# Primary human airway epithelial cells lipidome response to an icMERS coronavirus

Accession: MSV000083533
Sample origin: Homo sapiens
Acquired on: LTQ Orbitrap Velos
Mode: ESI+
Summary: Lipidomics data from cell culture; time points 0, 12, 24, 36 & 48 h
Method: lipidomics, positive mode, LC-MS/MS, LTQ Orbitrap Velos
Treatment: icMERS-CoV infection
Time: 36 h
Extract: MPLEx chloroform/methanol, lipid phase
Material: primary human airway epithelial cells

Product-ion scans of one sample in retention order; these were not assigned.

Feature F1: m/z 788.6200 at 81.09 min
184.071 999
603.639 360
770.886 84
771.820 62
185.082 51
506.438 44
524.451 26
769.864 26
730.715 25
728.850 25
647.666 24
728.177 21

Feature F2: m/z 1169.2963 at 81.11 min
1109.492 999
1133.762 732
1151.310 729
1123.251 593
982.331 582
790.893 550
1153.156 548
1152.323 489
719.861 391
941.176 386
1067.547 353
357.409 350
1125.383 340
1127.272 316
857.965 301
837.041 276
1110.288 271
1139.757 264
876.172 258
854.996 246
1133.125 242
1105.882 231
1028.286 222
823.209 219
997.354 215
339.358 198
901.216 197
937.338 187
1082.565 184
1111.947 178
995.192 178
903.263 175
921.926 167
1111.228 160
1137.323 155
950.356 133

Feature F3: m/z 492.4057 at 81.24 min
447.370 999
474.378 855
432.172 333
475.362 305
434.395 255
433.181 154
484.299 126
448.302 117
404.864 108
435.393 95
483.442 94
457.330 93
462.290 84
456.407 84
407.336 76
449.308 76
450.379 71
431.423 65
451.295 64
374.160 63
418.430 62
393.265 62
414.083 62
389.172 60
211.067 58
390.255 48
360.227 45
351.277 43
406.264 42
338.096 39
422.431 39
330.293 37
463.065 37
420.394 34
325.306 34
446.221 33

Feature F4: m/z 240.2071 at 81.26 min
181.142 999
100.116 340
222.163 115
223.115 55
180.084 50
198.200 44
164.152 40
141.163 36
181.986 34

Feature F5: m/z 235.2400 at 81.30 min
118.123 999
193.021 154
179.107 45
156.999 44
105.034 43
207.081 37
217.195 33
132.963 28

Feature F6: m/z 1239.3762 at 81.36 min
1221.476 999
1179.142 546
756.832 491
1222.662 442
636.264 403
1193.495 354
992.166 325
1069.425 303
1230.981 299
877.358 273
968.328 235
1122.024 235
866.853 221
1192.414 220
1153.264 208
448.350 204
1181.354 198
546.406 196
255.244 196
1011.433 192
662.818 176
1108.162 176
480.936 175
651.597 170
799.654 163
1101.772 158
376.437 152
1180.462 147
674.382 144
1205.090 140
1216.589 137
1093.745 132
395.266 119
929.632 112
599.230 110
1203.554 106

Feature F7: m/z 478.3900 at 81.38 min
419.853 999
322.915 328
360.839 282
418.855 153
304.904 108
437.862 42
281.914 32
263.901 28
394.846 28
167.993 28
359.843 27
378.847 21

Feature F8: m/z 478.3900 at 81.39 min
460.433 999
461.408 707
420.093 308
419.174 257
418.276 239
360.933 206
433.456 183
442.526 120
435.418 112
360.146 110
393.311 107
421.153 106
437.344 105
447.446 103
402.410 87
436.245 85
459.553 78
262.286 75
446.504 62
266.319 62
371.236 59
450.516 59
392.378 56
375.245 55
443.501 55
394.155 54
390.396 52
449.807 51
380.445 50
388.431 47
451.195 47
358.356 45
345.387 44
338.231 43
389.283 43
415.424 41

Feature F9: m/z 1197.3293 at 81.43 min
1179.472 999
894.722 204
1161.355 166
1033.855 141
1151.383 132
1014.205 130
1163.807 126
917.206 125
821.770 120
863.581 119
730.158 113
1040.326 99
617.353 97
1109.780 94
726.823 84
724.981 79
715.833 78
969.058 74
1039.211 72
484.416 69
899.260 66
514.404 66
892.693 62
951.959 57
1112.406 55
1162.215 55
829.530 52
1078.796 51
1166.007 49
565.168 42
898.443 40
1046.608 39
849.708 36
700.909 32
1131.004 32
936.679 30

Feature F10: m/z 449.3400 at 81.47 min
431.389 999
291.235 536
389.289 426
290.238 365
289.305 262
432.321 235
308.296 215
309.311 183
433.291 178
86.119 133
407.436 126
307.331 83
401.457 82
335.340 72
404.855 71
351.299 69
386.239 68
390.172 65
361.187 64
347.285 63
213.170 60
236.184 59
299.359 55
369.368 52
279.297 50
388.337 48
375.396 48
345.131 45
349.767 44
372.279 43
384.342 41
263.271 38
378.117 37
370.015 36
421.349 36
209.256 34

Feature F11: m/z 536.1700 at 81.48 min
299.062 999
476.870 681
415.037 569
281.051 555
149.045 427
417.857 310
359.029 160
167.055 138
344.976 127
320.920 112
221.084 101
223.064 93
451.862 89
503.108 76
341.018 73
239.095 63
434.861 58
358.844 58
322.914 58
477.874 49
433.852 45
302.908 44
419.854 35
392.851 30
418.860 28
297.084 24
326.966 21
453.856 21

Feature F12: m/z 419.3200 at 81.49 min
360.839 999
149.023 203
117.070 172
378.851 52
335.832 31
359.837 30

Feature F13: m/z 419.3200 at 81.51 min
275.097 999
401.310 464
127.053 429
293.187 324
359.078 247
149.081 183
85.096 143
361.140 131
402.228 129
345.263 116
297.216 114
221.183 92
360.072 82
375.276 61
335.248 51
377.417 50
331.297 49
334.114 49
376.334 47
383.288 47
193.027 46
289.259 45
261.224 41
123.061 38
301.202 34
362.195 33
273.808 33
363.269 32
384.365 31
319.905 30
271.206 29
276.122 29
167.132 29
316.100 28
279.226 28
346.093 27

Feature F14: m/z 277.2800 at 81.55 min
146.161 999
132.150 344
259.196 141
217.104 54
203.170 47
231.196 39
260.166 32
235.281 32
219.182 26

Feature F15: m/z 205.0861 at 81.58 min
134.057 999

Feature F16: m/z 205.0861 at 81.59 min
149.123 999
163.183 472
187.150 370
135.119 237
188.068 217
100.078 183
149.883 167
147.073 154
120.143 101
186.113 93
145.050 82
143.129 75
111.133 56
107.022 43
146.112 34
164.041 30

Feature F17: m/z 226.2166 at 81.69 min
167.101 999
166.059 510
208.104 307
100.107 155
150.084 153
209.130 141
184.120 106
141.107 99
168.136 51
180.081 36
184.945 28
170.155 24
165.062 24
140.070 23
152.157 23

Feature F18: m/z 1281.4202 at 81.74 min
1263.524 999
1197.070 561
1235.163 517
1264.508 478
1179.303 466
1237.716 444
1069.758 376
1026.786 371
1221.150 368
1131.037 362
1242.106 360
621.914 330
338.332 307
1010.467 282
776.209 267
934.809 263
938.229 255
602.807 242
1245.370 235
560.344 232
534.340 216
720.603 215
1267.227 207
642.986 206
695.919 204
896.808 199
1029.889 182
352.268 180
1240.342 159
1170.225 158
903.959 146
1146.102 140
1239.643 139
1097.351 135
933.405 132
866.026 130

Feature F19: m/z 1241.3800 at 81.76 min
1223.414 999
1199.526 383
921.097 202
1181.310 190
1163.120 181
1193.134 167
1049.370 162
839.948 145
828.689 143
1083.208 140
1123.236 138
420.400 124
819.968 122
1183.547 112
1129.371 109
976.055 106
1136.120 106
1197.326 105
463.396 98
737.684 95
1112.041 95
1182.883 92
475.572 85
1138.786 79
1128.250 79
1142.218 73
996.947 72
892.850 70
804.850 69
801.727 63
981.162 63
1189.917 57
950.758 49
648.348 47
1156.789 47
1153.863 43

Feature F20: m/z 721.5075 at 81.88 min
703.754 999
661.453 531
702.867 422
595.552 406
704.768 402
685.854 313
184.101 297
597.702 283
662.615 281
679.726 257
663.504 251
686.746 228
636.644 196
645.412 179
606.799 167
675.693 145
623.635 139
580.627 136
713.249 135
578.710 113
705.614 105
574.412 104
621.350 103
664.591 101
269.239 100
469.394 99
647.545 97
660.143 94
546.104 92
533.901 87
633.858 86
685.141 86
693.508 86
637.433 84
603.431 82
437.334 82

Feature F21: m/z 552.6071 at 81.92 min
534.715 999
535.701 504
296.357 469
496.365 135
297.370 73
492.345 60

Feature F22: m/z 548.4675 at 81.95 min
530.569 999
475.486 436
531.541 282
488.282 229
490.358 136
489.311 133
513.499 105
464.160 87
418.324 87
463.337 82
506.506 76
461.447 62
476.188 58
504.334 54
436.182 50
221.020 48
512.520 45
503.396 45
429.425 44
505.308 44
492.344 41
305.256 40
465.169 38
485.321 38
358.254 38
401.403 37
417.321 36
450.525 35
415.987 34
445.126 34
413.291 33
386.233 32
502.288 32
460.414 31
472.412 31
491.370 30

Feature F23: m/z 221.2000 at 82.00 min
203.224 999
161.111 370
165.158 301
193.232 293
164.099 283
151.004 237
175.170 196
204.220 127
149.140 112
166.861 95
185.209 84
145.133 78
139.180 78
135.148 75
147.187 56
173.158 32
125.082 28
83.090 28
153.086 27
129.103 26
105.034 23

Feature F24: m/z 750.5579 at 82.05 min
707.556 999
732.650 331
390.300 172
412.355 161
626.665 138
652.746 115
690.746 111
733.597 83
665.385 79
387.062 74
459.367 58
361.333 57
632.722 53
627.630 35
689.996 34
691.769 30
494.275 28
706.084 27
419.446 27
663.257 26
705.245 26
591.903 22
692.615 22
609.722 22
688.819 22
674.702 22
369.273 21

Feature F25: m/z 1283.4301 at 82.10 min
1265.346 999
1031.055 301
1049.192 291
949.911 281
1181.176 268
1121.966 256
1224.853 241
1171.466 231
1281.068 229
680.521 221
697.080 221
500.696 205
1045.039 185
765.364 165
843.314 164
1020.804 149
799.369 129
1225.769 114
1113.720 111
543.482 101
1240.611 100
1003.186 94
722.551 94
1209.180 89
679.530 82
1058.292 78
697.688 69
1072.629 57
1247.103 56
1011.083 55
1251.456 50
1101.023 46
1188.958 44
1028.081 21

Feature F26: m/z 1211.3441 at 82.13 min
1151.561 999
1193.278 714
1194.170 646
1168.366 626
650.587 482
1126.566 474
1160.112 432
607.725 342
1149.095 322
1123.248 311
1106.982 306
582.577 285
1180.259 259
1176.328 232
756.430 179
1169.552 172
1042.152 167
598.638 149
1040.051 141
747.417 131
1068.334 127
1136.318 123
762.419 122
696.867 107
296.329 105
1165.632 87
1066.026 72
1123.857 66
573.401 57
1111.422 50
1034.033 49
330.078 46

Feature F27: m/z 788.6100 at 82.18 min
184.027 999
603.611 345
770.890 74
770.248 50
185.035 42
728.870 32
771.779 31
506.411 30
552.691 27
524.563 23

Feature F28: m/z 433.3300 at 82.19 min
98.984 999
210.950 220
208.953 168
149.024 53
320.921 35
322.917 29

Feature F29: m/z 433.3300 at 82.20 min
320.900 999
415.304 685
322.925 580
275.126 529
289.160 516
141.131 322
127.169 312
416.349 306
373.297 252
293.222 220
307.317 190
211.007 169
318.944 152
375.328 112
149.102 112
99.128 109
389.183 107
322.065 94
345.176 88
391.345 78
209.078 75
374.122 72
390.343 67
348.216 65
423.991 49
324.074 41
154.131 38
317.009 38
349.149 37
329.274 36
272.324 35
155.195 32
397.438 31
331.092 30
359.273 30
181.181 27

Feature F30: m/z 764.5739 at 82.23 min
746.860 999
721.542 576
679.582 438
640.726 382
747.757 367
704.162 295
729.636 269
605.614 246
704.944 235
705.769 220
623.597 202
728.922 189
690.689 189
742.637 145
625.776 132
481.158 131
579.981 123
634.525 123
493.400 118
390.428 115
749.878 113
645.872 111
603.665 107
578.611 103
508.475 102
669.505 101
646.689 99
445.723 97
402.923 95
702.825 92
283.033 91
491.523 84
680.496 83
701.392 78
594.452 77
673.255 77

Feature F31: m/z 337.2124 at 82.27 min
319.287 999
277.255 353
320.281 175
301.358 118
309.298 109
278.262 82
279.242 81
310.242 71
249.290 64
252.144 61
179.174 56
253.219 55
259.264 54
205.194 51
193.135 50
292.155 50
149.116 45
276.187 41
267.178 41
236.111 40
196.977 38
321.370 38
293.300 37
240.017 37
123.135 37
215.211 35
238.292 34
302.346 33
223.169 32
274.791 30
107.130 27
284.260 27
139.143 26
169.111 26
221.130 25
176.124 24

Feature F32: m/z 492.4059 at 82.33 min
447.410 999
474.373 716
432.136 560
475.320 438
433.187 203
434.339 175
407.239 128
484.100 121
307.270 109
446.536 104
456.512 99
448.255 83
476.252 81
450.328 74
430.507 73
405.318 68
436.537 66
435.497 57
471.003 56
457.450 52
343.161 52
265.231 50
393.345 47
340.365 46
404.252 45
348.187 43
123.124 41
461.447 41
321.168 40
378.211 37
449.299 36
458.473 36
376.409 35
287.188 34
262.049 34
290.084 34

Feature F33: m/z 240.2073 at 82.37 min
181.173 999
100.102 462
222.228 126
181.816 92
180.173 85
141.185 58
223.251 49
198.237 46
114.134 33
86.106 26

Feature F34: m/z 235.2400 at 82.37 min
118.123 999
193.021 135
156.999 50
179.107 48
105.034 46
207.081 43
132.963 36
217.195 36

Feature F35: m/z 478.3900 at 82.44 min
419.853 999
322.915 307
360.839 275
418.856 159
304.904 112
437.859 34
263.902 29
281.913 28

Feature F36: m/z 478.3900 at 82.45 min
460.418 999
461.376 907
418.128 477
420.181 441
437.172 193
419.187 164
360.147 132
394.177 130
435.251 129
432.342 114
447.733 109
360.978 93
442.317 90
421.035 87
350.257 85
393.152 82
331.262 82
436.237 79
443.522 73
371.251 72
197.092 66
444.320 66
388.260 61
434.508 61
357.262 59
369.378 58
391.400 50
400.759 48
249.136 48
362.353 48
389.223 47
416.382 46
374.312 46
470.475 45
335.321 45
408.362 45

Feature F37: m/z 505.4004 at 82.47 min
487.433 999
445.300 363
488.322 270
417.256 183
420.261 149
283.139 143
497.561 133
446.426 99
489.154 98
281.068 88
447.299 86
496.846 81
343.172 73
461.280 67
431.514 66
462.166 66
423.305 62
401.330 61
460.462 57
378.307 56
375.257 54
421.162 50
484.461 50
371.204 50
459.449 49
411.309 47
347.312 46
361.418 43
179.191 43
333.184 43
193.127 42
351.287 42
448.908 41
223.166 40
444.449 40
337.252 39

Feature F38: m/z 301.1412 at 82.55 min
283.200 999
241.257 401
199.256 352
257.240 204
259.118 204
245.174 201
173.177 141
231.252 121
284.269 113
255.245 107
222.113 99
265.325 99
213.110 92
225.194 83
243.131 81
198.048 73
226.126 71
205.127 70
227.202 62
273.276 61
157.127 61
228.084 58
271.228 55
209.268 54
182.207 52
199.869 52
224.135 50
246.245 43
114.110 43
71.098 43
286.687 42
171.133 37
177.188 37
237.955 33
216.232 32
221.251 31

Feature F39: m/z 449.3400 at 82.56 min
431.400 999
290.201 849
291.266 827
142.171 548
389.353 459
432.328 390
289.077 290
309.308 258
391.479 202
393.270 179
375.278 169
308.274 167
413.393 161
390.750 160
143.179 129
184.207 119
403.264 119
405.367 118
361.372 108
414.375 104
407.185 104
167.093 103
347.273 99
360.266 89
433.272 81
303.350 81
369.447 73
306.161 70
333.382 68
441.054 68
371.354 67
246.239 65
193.191 62
345.312 61
364.181 59
331.162 59

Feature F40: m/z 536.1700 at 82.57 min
299.062 999
476.870 626
281.051 567
415.037 534
149.045 413
417.857 287
359.029 167
344.976 134
167.056 124
320.920 110
503.108 97
223.064 97
221.084 95
451.863 89
341.017 73
477.872 64
358.844 64
239.095 59
322.915 54
434.860 53
302.909 49
433.853 32
392.849 30
419.853 28
494.882 22
435.875 20
